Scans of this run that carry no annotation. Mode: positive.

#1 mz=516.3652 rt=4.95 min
m/z intensité
89.0607 4
133.0875 4
171.1391 100
172.1432 10
177.1132 2
497.3337 19
498.3351 4
514.3585 23

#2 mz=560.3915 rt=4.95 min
m/z intensité
89.0606 5
133.0871 7
171.1391 100
172.1427 12
541.3600 17
542.3673 4
558.3853 37
560.3915 3

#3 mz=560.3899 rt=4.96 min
m/z intensité
89.0611 6
133.0864 8
171.1392 100
172.1433 11
177.1124 2
303.2169 2
541.3582 26
542.3628 8
558.3847 60
560.3942 4

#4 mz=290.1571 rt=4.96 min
m/z intensité
80.0599 4
104.9973 4
118.1237 4
125.1331 3
145.0203 4
161.0703 5
165.0454 4
171.0114 5
171.1354 6
174.0705 4
181.0505 5
195.0195 3
196.0851 7
207.0509 5
209.8979 4
218.0953 9
228.0179 3
233.0685 10
234.0813 5
242.2514 6
243.2664 5
251.0510 5
251.0804 17
252.0887 3
272.2533 4
273.2639 4
273.2796 5
290.1556 100

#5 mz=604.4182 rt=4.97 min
m/z intensité
89.0607 7
133.0873 7
171.1393 100
172.1421 15
177.1140 3
585.3868 16
586.3901 5
602.4117 48
604.4146 3

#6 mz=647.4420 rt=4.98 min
m/z intensité
89.0612 7
127.1111 2
133.0869 6
171.1393 100
172.1417 12
177.1117 5
629.4120 19
630.4092 5
647.4416 20

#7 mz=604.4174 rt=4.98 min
m/z intensité
89.0614 7
133.0876 5
171.1391 100
172.1429 12
177.1116 2
585.3870 16
586.3860 4
602.4104 44
604.4139 2

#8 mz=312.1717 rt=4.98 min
m/z intensité
95.0838 4
99.0870 8
105.0382 4
125.0969 4
145.0177 13
152.0649 5
161.0671 11
163.1095 6
171.0802 4
175.0826 5
189.0400 5
196.0925 9
201.1799 5
207.0548 14
223.1248 4
237.1243 4
245.0864 5
246.1246 5
250.0954 5
251.0840 15
253.0849 5
255.1133 4
268.1438 5
277.0939 12
278.0995 6
287.0555 5
294.2175 5
312.1706 100

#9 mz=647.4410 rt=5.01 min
m/z intensité
89.0612 7
133.0867 7
171.1392 100
172.1431 11
177.1131 2
629.4089 12
630.4098 3
647.4442 19

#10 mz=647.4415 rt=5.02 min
m/z intensité
89.0597 4
127.1134 2
133.0866 7
171.1394 100
172.1416 11
215.1681 2
629.4110 9
630.4166 4
647.4409 18

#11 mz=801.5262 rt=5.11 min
m/z intensité
372.2623 2
373.2725 2
391.2828 4
411.2512 100
412.2544 29
413.2658 41
414.2688 9
429.2664 2
799.5171 5
801.5228 4

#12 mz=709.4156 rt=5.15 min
m/z intensité
79.0550 4
83.0909 5
89.0609 12
145.0984 4
159.1158 5
177.1130 4
323.1957 5
357.1426 7
371.2594 5
373.2767 5
389.2314 7
411.1912 5
411.2477 100
412.2588 15
413.1463 4
413.2704 7
427.2329 6
429.2690 5
437.1879 9
486.2838 5
527.3143 5
547.2297 6
609.3201 9
631.4262 5
661.3383 4
674.3607 5
701.3147 5
706.4173 6

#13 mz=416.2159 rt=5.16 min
m/z intensité
81.0347 3
87.0403 2
91.0575 2
119.0865 100
120.0889 13
129.0547 4
135.0807 15
147.0624 3
157.1006 3
258.9975 2
337.1102 2
355.1262 3
391.1516 7
401.2247 2
409.1558 2

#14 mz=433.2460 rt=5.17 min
m/z intensité
107.0849 6
119.0864 100
120.0892 16
129.0574 4
133.0657 9
135.0813 66
136.0860 7
147.0692 8
152.0882 5
199.1578 4
230.0872 6
240.9870 8
243.0039 4
277.0073 5
281.1401 20
295.0168 6
295.1203 5
369.1567 7
395.2908 5
405.1647 32
406.1555 4
407.1173 12
415.2131 53
416.2106 23
423.1725 17
428.1775 7
430.1375 10
431.3188 5

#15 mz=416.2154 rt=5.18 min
m/z intensité
97.0320 2
107.0858 3
119.0861 100
120.0910 15
121.0918 2
135.0828 19
136.0853 2
147.0651 5
153.0939 3
221.1591 3
222.9770 2
270.1906 4
277.0038 2
281.1412 5
282.1419 4
341.1884 3
353.1558 2
381.3198 2
391.1458 4
392.1524 4
409.1612 3
414.1605 3
414.2162 2
416.2207 4

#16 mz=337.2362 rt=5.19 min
m/z intensité
105.0340 9
109.1025 9
126.0210 15
164.8753 11
165.1296 10
183.1371 11
227.0333 7
240.9835 8
263.0418 7
265.8907 11
277.1309 6
295.0138 8
307.0720 11
317.1794 14
323.0436 8
335.1624 25
335.2199 13
335.3046 17
337.2359 100

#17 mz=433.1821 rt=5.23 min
m/z intensité
82.0742 9
119.0859 45
135.0812 20
177.1364 13
187.0429 8
225.8116 9
235.1663 8
253.9955 10
258.9976 18
277.0120 29
278.0140 16
297.1465 9
301.0474 11
351.1294 14
369.1357 18
370.1536 9
378.2888 10
387.1554 35
388.1492 9
399.1525 9
405.1620 100
406.1595 14
407.1633 17
415.2108 19
416.2238 21
423.1731 57
428.1766 29
431.1540 9

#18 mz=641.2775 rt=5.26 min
m/z intensité
81.0616 5
115.0512 5
143.0841 11
159.1254 6
199.1511 34
240.1825 5
242.2684 7
255.1772 5
259.1719 12
269.2133 6
313.2705 9
339.1960 6
341.1568 5
387.0259 5
401.1914 10
402.2559 6
459.2408 7
461.1332 5
519.2597 13
521.2395 15
568.8418 5
579.2861 10
580.2712 6
581.2579 23
582.2491 7
583.2620 6
639.3132 19
641.2768 100

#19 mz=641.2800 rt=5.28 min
m/z intensité
113.1356 5
119.0872 8
131.0831 7
157.0680 5
173.0973 5
199.1522 30
200.1474 7
217.1498 6
237.1053 7
259.1679 22
313.2817 6
372.7080 7
397.1908 5
461.2084 13
462.2319 8
519.2583 25
521.2345 10
579.2777 16
580.2773 8
581.2549 28
582.2084 5
582.2584 11
584.2625 5
604.4543 5
605.4028 6
639.2472 5
639.3016 42
641.2759 100

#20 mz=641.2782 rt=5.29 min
m/z intensité
89.0621 8
102.0668 6
135.1185 9
157.1091 8
161.1288 7
173.1369 8
199.1496 40
257.1900 15
259.1624 9
277.1466 8
335.1784 9
338.1976 7
339.1953 9
358.7172 7
406.2482 8
413.2359 7
459.2303 11
519.2547 18
530.7771 7
579.2729 13
581.2579 25
582.2582 13
583.2928 7
590.9813 7
633.7061 7
636.3389 7
639.2997 59
641.2780 100

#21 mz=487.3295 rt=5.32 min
m/z intensité
81.0717 9
117.0661 7
147.1163 7
175.1494 8
185.1333 10
188.1572 10
216.1897 8
231.1772 8
233.1593 8
233.1903 9
247.1665 7
269.1399 8
275.2042 9
307.1940 13
319.1932 8
349.0478 8
357.1455 7
371.1649 7
401.1645 11
413.2500 19
419.1847 9
420.1737 7
423.1848 8
425.2958 7
427.2765 10
437.1989 12
444.1494 20
487.3285 100

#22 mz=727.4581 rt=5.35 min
m/z intensité
133.0865 3
281.1889 2
323.2542 2
335.2190 9
358.2795 3
359.2896 2
397.2664 2
411.3409 2
413.2731 3
415.2822 100
416.2864 20
417.2837 4
433.2929 16
434.2945 5
546.2925 2
550.3039 2
604.2692 2
693.4736 2
721.3155 3
724.3102 6
725.3336 4

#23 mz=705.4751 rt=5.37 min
m/z intensité
121.1008 3
133.1034 4
159.1185 4
161.1358 3
167.1109 3
175.1467 6
177.1615 2
189.1638 5
195.1406 6
199.1506 2
209.1541 2
215.1815 6
217.1986 3
261.1877 3
275.2002 2
337.2519 6
339.2672 4
340.2667 2
355.2607 9
357.2789 100
358.2840 31
359.2832 4
373.2729 16
374.2780 5
375.2878 8

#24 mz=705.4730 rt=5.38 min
m/z intensité
119.0835 3
121.1003 3
147.1167 5
157.1022 3
163.1495 4
175.1535 2
189.1659 4
213.1623 3
215.1833 4
221.1562 4
243.2108 3
247.1717 4
249.1864 3
261.1833 6
279.2138 2
319.2470 4
321.2635 4
337.2557 11
338.2540 7
339.2642 6
340.2711 3
355.2635 33
356.2689 12
357.2793 100
358.2827 20
373.2712 41
374.2748 10
375.2896 7

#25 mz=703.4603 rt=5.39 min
m/z intensité
121.1047 5
133.1000 4
135.1162 4
147.1178 7
161.1335 10
175.1135 5
183.1192 4
185.1335 6
193.1212 5
195.1371 5
207.1408 8
213.1622 6
215.1791 4
247.1690 5
255.1846 5
279.2093 7
285.2253 7
337.2516 25
338.2528 7
339.2666 11
355.2629 65
356.2664 15
357.2803 100
358.2875 20
373.2757 57
374.2821 19
375.2863 6
405.1647 5

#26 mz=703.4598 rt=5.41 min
m/z intensité
147.1168 7
169.1017 5
181.1251 4
183.1193 5
195.1441 5
201.1583 6
203.1833 6
211.1472 5
213.1628 8
216.1840 5
231.1786 4
235.1541 4
243.1715 5
247.1703 4
255.1733 4
263.2015 7
285.2234 7
337.2531 29
338.2611 11
355.2630 98
356.2632 17
357.1492 5
357.2788 100
358.2836 11
372.1609 5
373.2757 97
374.2794 15
375.2934 5

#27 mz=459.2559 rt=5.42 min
m/z intensité
89.0615 4
109.1012 5
120.0328 5
130.0700 4
149.0622 4
153.0336 4
171.1412 4
179.0777 5
193.1164 4
203.0435 4
223.0128 4
225.0256 5
250.9949 5
265.1775 4
281.1981 4
282.2915 4
300.2983 4
323.2444 4
367.2309 4
377.2476 4
389.1910 9
390.1948 6
395.1921 4
405.1570 4
412.1974 4
414.1666 5
440.3126 4
459.2597 100

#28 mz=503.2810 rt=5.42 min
m/z intensité
107.0843 5
133.0860 6
145.1034 8
147.1212 6
148.1235 5
157.1056 7
159.1196 6
163.0809 4
171.1371 5
183.1197 6
188.1533 4
207.1763 5
213.1630 5
245.1117 7
249.1909 9
274.1190 7
278.1568 6
299.0275 4
363.3141 7
371.1645 4
402.2574 9
428.2263 4
437.4443 4
454.1989 4
457.2056 5
458.1615 10
461.8656 6
503.2863 100

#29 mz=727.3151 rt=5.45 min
m/z intensité
89.0603 10
145.1029 9
225.1660 30
226.1678 11
283.2213 10
285.1782 10
309.2245 13
335.2502 9
391.1854 12
413.2626 100
414.2649 14
414.2941 19
415.2790 31
416.2767 12
483.8003 10
545.2672 14
607.2707 13
665.3128 13
666.3295 13
667.2966 36
668.2911 22
703.2948 18
721.3084 21
722.2812 11
725.2582 12
725.3394 46
725.4844 16
727.3159 97

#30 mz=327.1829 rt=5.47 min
m/z intensité
81.0700 41
89.0610 45
91.0541 100
99.0807 36
115.9597 36
116.1066 62
118.0728 48
131.0851 96
141.0669 34
143.0839 46
145.0663 39
154.9426 61
171.0115 95
174.9592 36
185.0325 48
197.1357 41
213.0609 57
251.1990 55
265.1813 54
268.9768 29
278.1516 32
283.1285 79
293.2111 75
308.1601 59

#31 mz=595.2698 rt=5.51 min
m/z intensité
98.1043 10
115.0562 9
118.0867 8
121.0704 9
131.0873 8
146.1048 10
161.1020 10
163.1414 7
175.1140 8
187.1564 7
232.1656 7
275.1865 9
281.1638 8
289.1884 8
339.2616 8
417.2528 9
455.2668 9
475.2410 8
476.2316 13
482.1910 8
496.0915 9
535.2534 23
537.3050 10
553.0275 7
554.2253 10
566.0364 9
593.3604 8
595.2764 100

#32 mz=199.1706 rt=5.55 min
m/z intensité
83.0879 7
85.0659 6
115.9583 7
116.1082 9
158.9583 7
168.0433 13
199.1710 100

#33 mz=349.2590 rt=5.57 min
m/z intensité
81.0717 10
95.0854 25
106.0112 2
109.1035 8
131.0889 3
135.0822 2
136.1200 2
151.1494 30
152.1551 4
177.1112 4
180.1495 3
195.1257 3
199.1396 3
199.1702 100
200.1757 20
209.1871 3
211.1710 11
227.2001 3
229.1831 4
233.1585 3
238.9606 3
271.1867 27
272.1974 3
291.1601 2
291.1920 10
342.1357 3
347.1460 4

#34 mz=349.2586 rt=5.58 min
m/z intensité
81.0706 3
95.0896 6
109.1038 6
143.0929 2
151.1495 7
152.1531 4
169.1594 2
199.1281 3
199.1702 100
200.1747 10
211.1682 11
227.2029 2
244.1662 3
271.1914 13
291.1872 4
321.1201 2
331.9507 2
341.2329 3
347.1703 6

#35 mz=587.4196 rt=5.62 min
m/z intensité
89.0613 5
133.0868 5
199.1706 100
200.1739 13
569.3902 23
570.3951 7
584.2795 3
587.4189 19

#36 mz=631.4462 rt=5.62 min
m/z intensité
89.0613 4
133.0878 7
177.1127 3
199.1702 100
200.1735 13
613.4171 14
614.4185 4
631.4445 14

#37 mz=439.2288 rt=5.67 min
m/z intensité
85.1026 5
109.1030 3
133.1023 5
150.1323 4
177.1151 6
177.1640 6
178.1694 3
199.1691 20
200.1729 5
217.1591 3
237.1903 5
239.0509 3
257.1856 4
309.0882 3
317.2075 7
319.1908 13
320.1877 6
377.1989 3
377.2349 5
379.2109 16
380.1565 3
390.1410 3
420.1883 4
423.3387 3
433.1951 5
437.2028 10
437.2503 28
439.2330 100

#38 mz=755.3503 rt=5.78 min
m/z intensité
163.0769 9
168.0234 11
169.1043 16
171.1149 11
174.1382 9
211.1543 13
253.1965 10
256.9721 9
314.2219 14
403.1579 12
414.2204 10
453.2640 27
513.2120 9
513.2865 11
574.3047 10
575.2682 16
633.2834 13
635.3076 12
693.3406 19
694.3421 12
695.3350 55
696.3459 22
713.3221 16
731.3257 10
744.8813 15
752.3930 10
753.3737 90
755.3521 100

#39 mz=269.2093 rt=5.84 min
m/z intensité
81.0698 8
85.0684 7
98.9862 6
109.1007 12
151.1493 13
152.0561 7
184.0808 7
229.1024 6
247.0562 9
269.2077 100

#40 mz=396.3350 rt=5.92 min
m/z intensité
85.0255 4
85.1023 13
86.1102 4
89.0604 9
95.0853 5
111.0419 5
118.0987 4
133.0514 4
133.0874 28
141.1649 9
149.1295 5
161.1283 4
177.1121 4
229.2135 7
230.2230 4
234.1093 5
239.1474 45
275.1924 6
291.0230 4
296.2954 9
306.1692 5
373.2543 4
377.3087 6
378.8047 5
379.3108 100
380.3105 18
394.1591 5
396.3333 10

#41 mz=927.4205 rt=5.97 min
m/z intensité
269.2062 10
295.0952 11
339.2960 13
373.2658 10
385.1812 14
425.2690 18
427.2708 11
504.2570 12
521.1283 14
566.3378 10
567.2956 28
568.3043 13
600.5591 10
625.3442 11
627.3008 11
701.3293 13
726.9226 10
728.9858 11
806.3895 11
806.6817 10
865.4124 20
865.5353 14
866.4276 12
867.3861 25
923.4282 10
923.4883 10
925.4431 76
927.4234 100

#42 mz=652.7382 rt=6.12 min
m/z intensité
85.1015 16
87.0456 13
89.0612 47
117.0898 12
124.0825 24
133.0867 64
155.0995 24
165.0909 15
166.0919 12
177.1137 82
188.1062 12
210.1167 16
221.1406 24
232.1344 18
247.2086 22
254.1411 10
291.2325 12
333.2160 16
451.2298 17
495.2602 10
645.0701 22
645.4167 12
645.7397 26
646.7233 13
647.3938 16
650.7476 47
651.0810 59
652.7321 100

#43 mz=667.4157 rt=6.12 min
m/z intensité
85.1034 19
87.0458 20
89.0603 73
121.0639 17
124.0793 11
133.0874 71
134.0912 11
144.0785 11
147.0818 12
166.0899 16
177.1112 48
210.1220 12
221.1419 22
247.2047 23
283.1767 10
292.2431 10
294.8316 12
333.7234 12
407.2044 18
539.2899 13
618.0457 12
618.3620 10
659.7543 21
664.4395 13
665.0762 11
665.4172 35
665.7642 27
667.4114 100

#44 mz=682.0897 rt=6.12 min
m/z intensité
85.1049 11
89.0610 29
121.0681 33
133.0861 72
144.0781 26
166.0911 31
177.1125 65
178.1144 14
188.1020 18
210.1185 13
221.1379 29
232.1290 14
247.2073 20
279.8181 13
291.2349 23
385.1808 23
407.2061 16
408.2067 17
451.2297 20
452.2309 14
495.2561 13
675.4246 11
678.7804 16
679.4313 15
679.9441 11
680.1047 59
680.4329 65
682.0838 100

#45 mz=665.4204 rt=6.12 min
m/z intensité
80.0562 13
85.1026 37
87.0450 21
89.0608 83
121.0666 31
133.0872 100
134.0904 15
144.0787 21
165.0930 10
166.0931 19
175.0995 12
177.1128 60
178.1202 12
209.1210 11
210.1149 12
221.1392 11
232.1362 9
247.2077 25
248.2135 12
265.1646 10
291.2323 36
407.2074 10
451.2280 16
495.2552 12
539.2786 9
660.0775 10
663.7731 21
665.4244 56

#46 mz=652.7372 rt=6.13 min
m/z intensité
85.1022 17
87.0452 24
89.0609 75
90.0649 12
121.0668 12
124.0812 25
127.1474 12
133.0871 79
155.0984 15
166.0909 18
175.0986 13
177.1143 63
188.1032 19
199.1302 14
221.1399 24
247.2061 33
291.2306 29
407.2083 16
451.2265 17
495.2592 13
645.0761 21
645.4006 15
645.7457 21
647.0599 20
649.7642 15
650.7523 54
651.0852 39
652.7327 100

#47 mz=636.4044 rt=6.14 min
m/z intensité
85.1018 28
87.0452 23
89.0608 88
102.0694 13
121.0656 17
124.0821 11
133.0871 100
144.0784 19
155.0985 12
165.0912 10
166.0909 24
177.1138 55
188.1038 15
221.1400 22
232.1331 13
247.2057 35
265.1671 12
273.2198 10
291.2319 17
333.2167 14
407.2050 31
451.2300 17
495.2530 11
630.3942 17
631.0679 11
632.7308 11
634.7537 15
636.4037 47

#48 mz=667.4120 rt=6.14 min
m/z intensité
85.1025 15
89.0608 82
121.0675 20
124.0829 16
133.0872 79
144.0789 35
177.1136 61
188.1060 16
199.0938 11
221.1393 40
243.1526 11
247.2101 22
271.1540 11
291.2295 27
363.1788 16
407.2057 17
451.2282 36
495.2583 25
611.3252 13
658.1104 12
659.7480 12
660.0788 14
660.4207 24
662.0671 19
664.0879 11
665.4275 54
665.7601 72
667.4079 100

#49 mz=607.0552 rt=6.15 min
m/z intensité
80.0558 13
85.1026 43
87.0451 17
89.0602 100
102.0707 16
121.0647 33
124.0815 18
127.1491 25
133.0872 90
144.0795 33
177.1138 58
188.1067 19
210.1172 14
221.1385 18
243.1514 13
247.2066 34
291.2322 34
333.2168 16
355.2328 14
407.2066 17
451.2384 26
495.2616 15
601.0474 28
601.3784 28
601.7161 14
602.6976 19
603.0389 16
607.0560 37

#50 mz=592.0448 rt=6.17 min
m/z intensité
85.1024 23
87.0453 14
89.0610 63
102.0690 10
121.0660 19
124.0830 14
127.1511 15
133.0871 100
144.0783 18
165.0912 14
166.0916 18
177.1126 47
188.1037 9
199.1251 12
210.1181 12
221.1390 27
232.1321 9
243.1518 15
247.2064 23
291.2300 21
407.2043 10
451.2286 16
495.2534 12
586.3646 11
586.7079 10
588.0189 11
588.3519 10
592.0505 12

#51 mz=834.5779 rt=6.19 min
m/z intensité
89.0611 9
133.0870 10
177.1124 7
221.1382 2
227.2016 100
228.2035 12
247.2077 2
291.2325 2
817.5562 5
818.5500 2
832.5444 13
833.0479 13
834.5777 81

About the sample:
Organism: Homo sapiens
Instrument: maXis
Study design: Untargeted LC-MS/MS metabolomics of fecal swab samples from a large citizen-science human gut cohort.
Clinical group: unhealthy (not otherwise specified)
Extract: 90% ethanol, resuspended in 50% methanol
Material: feces
Dataset: AmericanGut3K dataset
Repository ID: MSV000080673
